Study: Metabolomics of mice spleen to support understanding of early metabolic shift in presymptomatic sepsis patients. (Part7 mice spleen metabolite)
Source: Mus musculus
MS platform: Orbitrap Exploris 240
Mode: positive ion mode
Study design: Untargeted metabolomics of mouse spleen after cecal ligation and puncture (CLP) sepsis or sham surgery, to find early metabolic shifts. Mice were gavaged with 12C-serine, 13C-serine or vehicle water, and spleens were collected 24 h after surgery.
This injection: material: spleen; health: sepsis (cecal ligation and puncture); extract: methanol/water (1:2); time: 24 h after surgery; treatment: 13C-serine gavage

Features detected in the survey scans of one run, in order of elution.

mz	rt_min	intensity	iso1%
659.269	6.29	8.5e5	65
520.251	6.29	8.4e5	97
607.307	6.29	8.3e5	-
303.095	6.29	7.8e5	-
397.245	6.29	6.3e5	-
423.260	6.29	5.0e5	-
264.142	6.29	4.9e5	-
515.355	6.29	4.6e5	-
577.293	6.29	4.4e5	-
843.106	6.29	4.0e5	-
765.416	6.29	3.8e5	-
777.333	6.30	2.0e6	72
507.912	6.30	1.9e6	91
527.355	6.30	1.5e6	-
518.558	6.30	1.3e6	60
83.376	6.30	1.2e6	-
744.355	6.30	1.2e6	64
315.132	6.30	8.5e5	-
496.572	6.30	8.0e5	75
561.320	6.30	7.4e5	-
788.323	6.30	6.1e5	-
791.437	6.30	6.1e5	-
772.355	6.30	5.6e5	-
374.228	6.30	5.5e5	-
752.759	6.30	3.7e5	-
520.963	6.31	1.3e6	79
346.714	6.31	1.2e6	-
780.941	6.31	9.2e5	-
786.431	6.31	7.5e5	131
359.229	6.31	4.3e5	-
430.303	6.31	4.0e5	-
213.160	6.32	2.7e6	-
532.370	6.32	2.5e6	-
330.142	6.32	1.9e6	-
658.690	6.32	1.5e6	101
324.189	6.32	1.5e6	-
185.165	6.32	1.1e6	-
441.788	6.32	1.1e6	51
232.168	6.32	1.1e6	-
331.095	6.32	9.2e5	-
743.458	6.32	8.4e5	162
346.211	6.32	8.2e5	-
924.678	6.32	3.2e5	-
743.910	6.33	3.3e6	83
267.134	6.33	2.9e6	-
447.318	6.33	2.3e6	-
745.415	6.33	2.0e6	-
908.979	6.33	1.5e6	68
132.102	6.33	1.5e6	-
762.452	6.33	1.3e6	-
496.276	6.33	1.1e6	-
552.337	6.33	1.0e6	-
766.110	6.33	1.0e6	123
575.086	6.33	9.5e5	-
886.142	6.33	9.2e5	125
574.835	6.33	9.1e5	53
528.294	6.33	8.7e5	-
269.126	6.33	8.4e5	-
492.298	6.33	8.1e5	52
897.122	6.33	7.7e5	-
390.212	6.33	7.1e5	-
538.324	6.33	6.9e5	-
467.225	6.33	6.6e5	-
187.108	6.33	5.9e5	-
908.728	6.33	5.3e5	-
579.312	6.33	5.0e5	-
904.449	6.33	4.5e5	-
727.787	6.33	4.3e5	-
730.387	6.33	3.6e5	-
443.883	6.34	3.2e6	64
72.081	6.34	2.9e6	-
452.730	6.34	2.9e6	45
665.321	6.34	2.7e6	67
467.286	6.34	2.6e6	-
729.350	6.34	2.5e6	82
295.165	6.34	2.2e6	-
486.569	6.34	2.0e6	66
665.109	6.34	1.8e6	43
781.771	6.34	1.8e6	149
527.892	6.34	1.7e6	-
353.722	6.34	1.7e6	37
909.228	6.34	1.6e6	-
527.692	6.34	1.3e6	-
664.858	6.34	1.3e6	110
528.093	6.34	1.2e6	-
673.093	6.34	1.1e6	77
672.843	6.34	1.0e6	100
316.223	6.34	9.4e5	-
727.385	6.34	9.4e5	-
727.585	6.34	8.6e5	-
73.263	6.34	7.5e5	-
727.183	6.34	6.8e5	-
897.454	6.34	5.9e5	-
598.319	6.34	5.7e5	-
706.436	6.34	5.3e5	-
912.733	6.34	5.0e5	-
402.200	6.34	4.6e5	-
783.107	6.34	4.6e5	-
912.487	6.34	4.4e5	-
391.200	6.34	3.8e5	-
